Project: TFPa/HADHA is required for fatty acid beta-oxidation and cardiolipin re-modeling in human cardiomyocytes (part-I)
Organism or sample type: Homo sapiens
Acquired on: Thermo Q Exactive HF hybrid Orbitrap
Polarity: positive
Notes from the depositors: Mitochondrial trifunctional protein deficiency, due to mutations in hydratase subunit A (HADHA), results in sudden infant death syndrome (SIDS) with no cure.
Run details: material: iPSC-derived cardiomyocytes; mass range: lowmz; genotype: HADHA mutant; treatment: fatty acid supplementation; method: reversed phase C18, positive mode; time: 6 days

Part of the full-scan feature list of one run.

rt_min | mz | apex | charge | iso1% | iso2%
12.03 | 254.8238 | 3.3e5 | - | - | -
12.03 | 279.1822 | 2.8e5 | - | - | -
12.03 | 1040.9560 | 2.7e5 | 1 | 79 | -
12.03 | 359.0995 | 2.6e5 | - | - | -
12.03 | 946.9142 | 2.4e5 | - | - | -
12.03 | 314.7791 | 2.3e5 | - | - | -
12.03 | 258.8178 | 2.1e5 | - | - | -
12.03 | 350.2543 | 2.0e5 | - | - | -
12.03 | 764.5736 | 1.8e5 | - | - | -
12.03 | 335.8686 | 1.7e5 | - | - | -
12.03 | 841.7977 | 1.7e5 | - | - | -
12.04 | 920.8983 | 3.5e5 | 1 | 46 | -
12.04 | 1118.9818 | 2.0e5 | - | - | -
12.05 | 135.0838 | 6.8e5 | - | - | -
12.05 | 223.8838 | 1.7e5 | - | - | -
12.07 | 1119.9852 | 1.7e5 | - | - | -
12.07 | 184.9857 | 1.5e5 | - | - | -
12.08 | 1066.9521 | 4.5e5 | 1 | 76 | 34
12.08 | 1092.9660 | 3.1e5 | - | - | -
12.08 | 269.2262 | 2.0e5 | - | - | -
12.09 | 850.8588 | 8.1e5 | 1 | 63 | -
12.09 | 1016.9562 | 3.7e5 | 1 | 83 | -
12.09 | 436.3419 | 2.5e5 | - | - | -
12.09 | 1042.9706 | 2.1e5 | - | - | -
12.09 | 214.1015 | 1.1e6 | - | - | -
12.09 | 990.9416 | 5.1e5 | 1 | 90 | -
12.09 | 964.9250 | 2.8e5 | 1 | 65 | -
12.11 | 214.1464 | 2.1e5 | - | - | -
12.11 | 217.0885 | 9.1e5 | - | - | -
12.11 | 216.0945 | 8.2e5 | - | - | -
12.11 | 224.2008 | 2.4e5 | - | - | -
12.13 | 864.8741 | 1.9e6 | 1 | 61 | 19
12.13 | 371.2403 | 3.0e5 | - | - | -
12.13 | 210.0583 | 2.2e5 | - | - | -
12.13 | 196.1445 | 1.8e5 | - | - | -
12.13 | 1120.9941 | 1.6e5 | - | - | -
12.15 | 279.1358 | 2.4e5 | - | - | -
12.16 | 1094.9810 | 3.8e5 | 1 | 63 | -
12.16 | 282.1675 | 1.8e5 | - | - | -
12.16 | 210.3135 | 2.1e5 | - | - | -
12.17 | 878.8894 | 7.8e5 | 1 | 59 | 24
12.17 | 130.1532 | 3.8e5 | - | - | -
12.18 | 279.1824 | 2.9e5 | - | - | -
12.18 | 602.5173 | 2.2e5 | - | - | -
12.18 | 506.4204 | 1.7e5 | - | - | -
12.19 | 892.9058 | 1.4e6 | 1 | 55 | -
12.19 | 130.1614 | 8.2e5 | - | - | -
12.19 | 233.1122 | 5.3e5 | - | - | -
12.19 | 138.0914 | 2.8e5 | - | - | -
12.19 | 533.4425 | 2.4e5 | - | - | -
12.19 | 136.1121 | 1.7e5 | - | - | -
12.20 | 214.1054 | 5.0e5 | - | - | -
12.20 | 214.9533 | 3.2e5 | - | - | -
12.20 | 213.2314 | 3.1e5 | - | - | -
12.21 | 130.1533 | 3.0e5 | - | - | -
12.21 | 894.9110 | 2.8e5 | - | - | -
12.21 | 217.9671 | 2.0e5 | - | - | -
12.22 | 532.4394 | 7.0e5 | - | - | -
12.22 | 338.3416 | 6.1e5 | - | - | -
12.22 | 214.0324 | 2.4e5 | - | - | -
12.22 | 297.2901 | 1.9e5 | - | - | -
12.22 | 501.4082 | 1.8e5 | - | - | -
12.22 | 751.5610 | 1.6e5 | - | - | -
12.23 | 906.9210 | 5.3e5 | 1 | 78 | -
12.23 | 304.2104 | 1.9e5 | - | - | -
12.23 | 280.1539 | 1.6e5 | - | - | -
12.24 | 450.3579 | 3.2e5 | - | - | -
12.24 | 214.1088 | 2.0e5 | - | - | -
12.24 | 226.2174 | 1.7e5 | - | - | -
12.25 | 142.9964 | 2.2e5 | - | - | -
12.26 | 920.9369 | 8.5e5 | 1 | 68 | -
12.26 | 198.1767 | 2.2e5 | - | - | -
12.26 | 144.1384 | 1.7e5 | - | - | -
12.26 | 408.3109 | 1.8e5 | - | - | -
12.27 | 130.1615 | 8.7e5 | - | - | -
12.27 | 226.2123 | 2.9e5 | - | - | -
12.27 | 750.5574 | 2.8e5 | - | - | -
12.27 | 195.1859 | 1.9e5 | - | - | -
12.28 | 149.0306 | 4.2e5 | - | - | -
12.28 | 228.1962 | 1.7e5 | - | - | -
12.28 | 520.4361 | 1.7e5 | - | - | -
12.29 | 393.2904 | 8.5e5 | - | - | -
12.29 | 149.0172 | 4.3e5 | - | - | -
12.29 | 151.0274 | 4.1e5 | - | - | -
12.29 | 238.2128 | 1.6e5 | - | - | -
12.30 | 367.3358 | 1.2e6 | - | - | -
12.30 | 368.3394 | 5.4e5 | - | - | -
12.30 | 949.9706 | 5.0e5 | - | - | -
12.30 | 195.1227 | 3.1e5 | - | - | -
12.30 | 282.1676 | 2.3e5 | - | - | -
12.30 | 168.0372 | 1.7e5 | - | - | -
12.31 | 214.0775 | 1.5e6 | - | - | -
12.31 | 149.0166 | 5.1e5 | - | - | -
12.31 | 130.1532 | 4.3e5 | - | - | -
12.31 | 214.9512 | 1.9e5 | - | - | -
12.31 | 213.2333 | 1.9e5 | - | - | -
12.31 | 1102.0134 | 1.1e6 | 1 | 39 | -
12.31 | 1101.0095 | 8.5e5 | - | - | -
12.31 | 282.2793 | 1.8e5 | - | - | -
12.31 | 357.1474 | 1.8e5 | - | - | -
12.32 | 214.0650 | 2.5e5 | - | - | -
12.32 | 214.1122 | 2.1e5 | - | - | -
12.33 | 167.1542 | 1.7e5 | - | - | -
12.33 | 214.1018 | 1.3e6 | - | - | -
12.33 | 214.0740 | 6.5e5 | - | - | -
12.33 | 214.0672 | 2.2e5 | - | - | -
12.34 | 214.0699 | 3.4e5 | - | - | -
12.35 | 1129.0986 | 1.7e6 | 1 | 72 | 37
12.35 | 214.0801 | 1.4e6 | - | - | -
12.35 | 279.1448 | 6.6e5 | - | - | -
12.35 | 1101.0668 | 4.2e5 | 1 | 88 | -
12.35 | 1073.0234 | 3.9e5 | 1 | 48 | -
12.35 | 161.1325 | 3.2e5 | - | - | -
12.35 | 175.1483 | 1.7e5 | - | - | -
12.36 | 130.1614 | 9.4e5 | - | - | -
12.36 | 243.2109 | 3.6e5 | - | - | -
12.36 | 1072.0155 | 3.3e5 | - | - | -
12.36 | 1087.0487 | 2.7e5 | - | - | -
12.36 | 214.9532 | 2.3e5 | - | - | -
12.37 | 214.1486 | 4.5e5 | - | - | -
12.37 | 214.1440 | 3.4e5 | - | - | -
12.37 | 371.3155 | 2.7e5 | - | - | -
12.37 | 213.2313 | 2.4e5 | - | - | -
12.37 | 533.4427 | 2.1e5 | - | - | -
12.38 | 218.0845 | 3.3e5 | - | - | -
12.38 | 602.5177 | 2.2e5 | - | - | -
12.38 | 304.2082 | 1.9e5 | - | - | -
12.38 | 415.2116 | 1.6e5 | - | - | -
12.38 | 210.0841 | 6.3e5 | - | - | -
12.38 | 226.2123 | 2.8e5 | - | - | -
12.39 | 213.1593 | 4.7e5 | - | - | -
12.40 | 465.3772 | 2.1e5 | - | - | -
12.40 | 217.9690 | 1.7e5 | - | - | -
12.40 | 751.5624 | 1.6e5 | - | - | -
12.41 | 281.1650 | 2.0e6 | - | - | -
12.41 | 227.2063 | 9.4e5 | - | - | -
12.41 | 239.2247 | 8.3e5 | - | - | -
12.41 | 135.0838 | 7.5e5 | - | - | -
12.41 | 663.4537 | 2.9e5 | 1 | 31 | -
12.41 | 262.0506 | 2.8e5 | - | - | -
12.41 | 158.1539 | 2.3e5 | - | - | -
12.41 | 331.2481 | 1.8e5 | - | - | -
12.41 | 138.9065 | 1.8e5 | - | - | -
12.43 | 279.1411 | 7.1e5 | - | - | -
12.43 | 130.1533 | 4.4e5 | - | - | -
12.43 | 254.8238 | 4.4e5 | - | - | -
12.43 | 315.2103 | 3.3e5 | - | - | -
12.43 | 359.0996 | 1.9e5 | - | - | -
12.43 | 857.7375 | 1.8e5 | - | - | -
12.45 | 217.9662 | 2.0e5 | - | - | -
12.45 | 136.1122 | 1.7e5 | - | - | -
12.45 | 184.9858 | 1.6e5 | - | - | -
12.45 | 153.1387 | 3.6e5 | - | - | -
12.45 | 214.1938 | 2.4e5 | - | - | -
12.45 | 448.3505 | 1.9e5 | - | - | -
12.46 | 130.1545 | 3.2e5 | - | - | -
12.46 | 137.0710 | 1.9e5 | - | - | -
12.46 | 146.1540 | 1.9e5 | - | - | -
12.48 | 207.0929 | 1.7e5 | - | - | -
12.48 | 139.1230 | 8.0e5 | 1 | 8 | -
12.48 | 256.8205 | 4.1e5 | - | - | -
12.49 | 198.8624 | 2.5e5 | - | - | -
12.50 | 265.1436 | 6.7e5 | 1 | 23 | -
12.50 | 314.7793 | 2.2e5 | - | - | -
12.52 | 301.1946 | 4.2e5 | - | - | -
12.52 | 304.2103 | 1.8e5 | - | - | -
12.52 | 664.4559 | 1.6e5 | - | - | -
12.53 | 159.0110 | 1.7e6 | - | - | -
12.53 | 371.2405 | 3.1e5 | - | - | -
12.53 | 372.7381 | 1.8e5 | - | - | -
12.54 | 279.1358 | 2.6e5 | - | - | -
12.54 | 130.1535 | 4.5e5 | - | - | -
12.55 | 125.1074 | 7.2e5 | - | - | -
12.55 | 480.3958 | 5.8e5 | - | - | -
12.55 | 502.3159 | 2.3e5 | - | - | -
12.55 | 487.3924 | 2.2e5 | - | - | -
12.55 | 196.1447 | 1.6e5 | - | - | -
12.56 | 493.4082 | 1.0e6 | 1 | 20 | -
12.56 | 369.3517 | 8.2e5 | 1 | 35 | -
12.56 | 201.0582 | 2.5e5 | - | - | -
12.56 | 190.0500 | 2.0e5 | - | - | -
12.56 | 520.4362 | 1.8e5 | - | - | -
12.56 | 436.3416 | 1.6e5 | - | - | -
12.56 | 750.5578 | 3.3e5 | - | - | -
12.56 | 210.3126 | 1.9e5 | - | - | -
12.57 | 149.0311 | 3.6e5 | - | - | -
12.57 | 241.2221 | 2.5e5 | - | - | -
12.58 | 281.8427 | 2.1e5 | - | - | -
12.58 | 506.4203 | 2.0e5 | - | - | -
12.58 | 283.8399 | 2.0e5 | - | - | -
12.58 | 357.1474 | 1.6e5 | - | - | -
12.58 | 184.9857 | 1.6e5 | - | - | -
12.59 | 217.9683 | 2.1e5 | - | - | -
12.60 | 436.3253 | 1.6e5 | - | - | -
12.60 | 167.0339 | 1.4e6 | - | - | -
12.60 | 214.1088 | 3.2e5 | - | - | -
12.60 | 258.8180 | 2.5e5 | - | - | -
12.60 | 315.2311 | 2.0e5 | - | - | -
12.60 | 130.1510 | 1.8e5 | - | - | -
12.60 | 501.4080 | 1.8e5 | - | - | -
